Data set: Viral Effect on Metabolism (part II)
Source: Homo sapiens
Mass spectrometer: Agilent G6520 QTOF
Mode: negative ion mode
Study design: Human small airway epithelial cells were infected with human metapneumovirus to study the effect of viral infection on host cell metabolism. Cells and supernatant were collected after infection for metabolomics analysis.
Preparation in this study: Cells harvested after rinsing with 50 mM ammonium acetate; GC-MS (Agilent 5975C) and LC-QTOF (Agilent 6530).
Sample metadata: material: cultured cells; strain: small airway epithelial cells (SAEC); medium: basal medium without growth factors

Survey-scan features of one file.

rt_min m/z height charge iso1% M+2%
14.28 505.273 1.5e3 - - -
14.28 457.284 1.4e3 - - -
14.28 501.269 1.4e3 - - -
14.29 254.025 1.6e3 - - -
14.29 236.864 1.4e3 - - -
14.29 377.192 1.3e3 - - -
14.31 460.303 2.0e3 - - -
14.31 531.286 1.3e3 - - -
14.31 491.278 1.2e3 - - -
14.33 293.178 2.5e3 - - -
14.33 663.360 1.8e3 - - -
14.33 516.290 1.6e3 - - -
14.36 132.997 2.5e3 - - -
14.36 258.040 1.8e3 - - -
14.36 485.253 1.3e3 - - -
14.36 420.251 1.3e3 - - -
14.36 415.273 1.2e3 - - -
14.38 432.265 2.7e3 - - -
14.38 180.992 2.0e3 - - -
14.38 271.081 1.7e3 - - -
14.38 419.254 1.5e3 - - -
14.38 409.279 1.4e3 - - -
14.39 291.102 3.0e3 - - -
14.39 174.059 3.0e3 - - -
14.39 471.264 2.0e3 - - -
14.39 583.345 1.9e3 - - -
14.39 420.258 1.5e3 - - -
14.39 430.253 1.3e3 - - -
14.41 277.057 1.9e3 - - -
14.41 564.343 1.3e3 - - -
14.41 369.100 1.2e3 - - -
14.43 448.267 2.7e3 - - -
14.43 61.989 2.3e3 - - -
14.43 490.295 2.1e3 - - -
14.43 477.324 1.6e3 - - -
14.43 178.984 1.5e3 - - -
14.43 195.033 1.4e3 - - -
14.43 502.253 1.4e3 - - -
14.43 430.245 1.3e3 - - -
14.44 474.272 2.0e3 - - -
14.44 297.201 1.6e3 - - -
14.44 286.101 1.3e3 - - -
14.44 502.344 1.3e3 - - -
14.46 196.995 2.9e3 - - -
14.46 599.378 2.8e3 - - -
14.46 391.247 2.7e3 - - -
14.46 446.252 1.6e3 - - -
14.48 263.038 2.5e3 - - -
14.48 330.984 1.8e3 - - -
14.48 392.241 1.3e3 - - -
14.49 582.369 3.3e3 - - -
14.49 463.284 2.8e3 - - -
14.49 274.054 2.3e3 - - -
14.49 497.274 1.6e3 - - -
14.49 529.283 1.6e3 - - -
14.49 276.223 1.5e3 - - -
14.49 621.353 1.4e3 - - -
14.51 271.027 2.8e3 - - -
14.51 517.284 2.3e3 1 43 -
14.51 600.377 1.2e3 - - -
14.51 436.283 1.2e3 - - -
14.53 304.170 2.6e3 - - -
14.53 502.350 1.3e3 - - -
14.54 450.310 2.2e3 - - -
14.54 624.399 1.5e3 - - -
14.54 505.273 1.5e3 - - -
14.54 215.035 1.4e3 - - -
14.54 156.947 1.3e3 - - -
14.56 278.153 1.3e3 - - -
14.58 461.287 3.7e3 - - -
14.58 406.245 1.4e3 - - -
14.61 335.067 1.6e3 - - -
14.63 387.996 4.0e3 - - -
14.63 372.021 2.4e3 - - -
14.63 261.119 1.6e3 - - -
14.66 403.971 2.7e3 - - -
14.66 141.066 2.1e3 - - -
14.66 198.088 1.9e3 - - -
14.66 383.986 1.4e3 - - -
14.66 733.034 1.4e3 - - -
14.68 679.104 3.5e3 - - -
14.68 310.074 1.8e3 - - -
14.68 167.046 1.8e3 - - -
14.69 197.055 2.9e3 - - -
14.69 1002.162 2.7e3 1 48 42
14.69 262.083 2.1e3 - - -
14.69 352.037 1.3e3 - - -
14.71 238.083 2.4e3 - - -
14.71 982.172 2.0e3 - - -
14.71 996.151 1.9e3 1 44 40
14.71 351.043 1.9e3 - - -
14.71 1018.137 1.8e3 1 49 39
14.71 127.051 1.8e3 - - -
14.71 717.060 1.6e3 - - -
14.71 199.072 1.5e3 - - -
14.71 450.316 1.5e3 - - -
14.71 691.068 1.5e3 1 34 -
14.71 231.038 1.3e3 - - -
14.71 410.044 1.2e3 - - -
14.71 388.980 1.2e3 - - -
14.73 210.088 3.8e3 - - -
14.73 145.062 2.9e3 - - -
14.73 155.082 2.7e3 - - -
14.73 964.206 2.5e3 1 46 -
14.73 181.061 2.3e3 - - -
14.73 146.047 2.1e3 - - -
14.73 986.189 1.8e3 1 51 -
14.73 690.072 1.4e3 - - -
14.73 430.973 1.3e3 - - -
14.74 711.051 3.6e3 1 30 -
14.74 179.046 2.2e3 - - -
14.74 184.109 1.9e3 - - -
14.74 996.145 1.5e3 1 56 50
14.76 242.078 2.6e3 - - -
14.76 153.067 2.1e3 - - -
14.76 1024.145 1.4e3 - - -
14.76 258.920 1.3e3 - - -
14.78 225.075 1.3e3 - - -
14.79 538.958 1.4e3 - - -
14.83 195.034 1.4e3 - - -
14.84 241.217 1.5e3 - - -
14.88 274.053 1.7e3 - - -
14.88 255.023 1.5e3 - - -
14.88 388.131 1.2e3 - - -
14.89 379.093 2.6e3 - - -
14.89 488.964 1.8e3 - - -
14.89 156.949 1.4e3 - - -
14.91 635.359 2.0e3 - - -
14.91 592.328 1.5e3 - - -
14.91 531.293 1.3e3 - - -
14.93 380.976 1.9e3 - - -
14.93 471.266 1.8e3 - - -
14.93 444.241 1.4e3 - - -
14.93 511.288 1.3e3 - - -
14.94 475.301 2.2e3 - - -
14.94 501.267 1.5e3 - - -
14.94 444.248 1.4e3 - - -
14.96 477.326 1.5e3 - - -
14.96 485.256 1.4e3 - - -
14.96 621.356 1.3e3 - - -
14.98 206.074 2.3e3 - - -
14.98 517.284 2.1e3 - - -
14.98 583.346 1.7e3 - - -
14.98 271.077 1.7e3 - - -
14.98 364.239 1.6e3 - - -
14.98 368.059 1.6e3 - - -
14.98 254.023 1.4e3 - - -
14.99 377.188 1.2e3 - - -
14.99 430.243 1.2e3 - - -
15.01 171.138 2.0e3 - - -
15.01 472.257 1.9e3 - - -
15.01 516.289 1.5e3 - - -
15.01 502.246 1.5e3 - - -
15.01 797.396 1.4e3 1 51 -
15.03 460.302 1.8e3 - - -
15.03 533.259 1.3e3 - - -
15.04 503.284 1.8e3 - - -
15.04 286.047 1.5e3 - - -
15.06 202.059 3.4e3 - - -
15.06 330.984 2.2e3 - - -
15.06 474.279 1.7e3 - - -
15.06 603.347 1.3e3 - - -
15.08 271.026 2.7e3 - - -
15.08 418.249 1.9e3 - - -
15.08 490.289 1.5e3 - - -
15.08 419.252 1.4e3 - - -
15.09 448.269 2.2e3 - - -
15.09 365.111 1.7e3 - - -
15.09 375.179 1.5e3 - - -
15.11 435.285 3.8e3 - - -
15.11 220.065 2.4e3 - - -
15.11 274.056 2.2e3 - - -
15.11 271.080 2.1e3 - - -
15.11 438.965 2.0e3 - - -
15.11 513.290 1.9e3 - - -
15.11 446.257 1.7e3 - - -
15.11 511.279 1.6e3 - - -
15.11 195.036 1.5e3 - - -
15.11 420.243 1.3e3 - - -
15.13 388.970 2.6e3 - - -
15.13 280.985 1.8e3 - - -
15.13 637.346 1.4e3 - - -
15.13 502.255 1.3e3 - - -
15.13 361.184 1.3e3 - - -
15.14 325.021 2.2e3 - - -
15.14 205.055 2.2e3 - - -
15.14 503.278 1.8e3 - - -
15.14 359.200 1.7e3 - - -
15.14 263.103 1.4e3 - - -
15.14 625.395 1.3e3 - - -
15.16 583.353 1.9e3 - - -
15.16 258.922 1.6e3 - - -
15.16 462.277 1.4e3 - - -
15.16 565.316 1.4e3 - - -
15.18 489.279 3.8e3 - - -
15.18 418.252 2.0e3 - - -
15.18 309.085 1.5e3 - - -
15.18 540.311 1.5e3 - - -
15.18 413.124 1.3e3 - - -
15.18 502.349 1.3e3 - - -
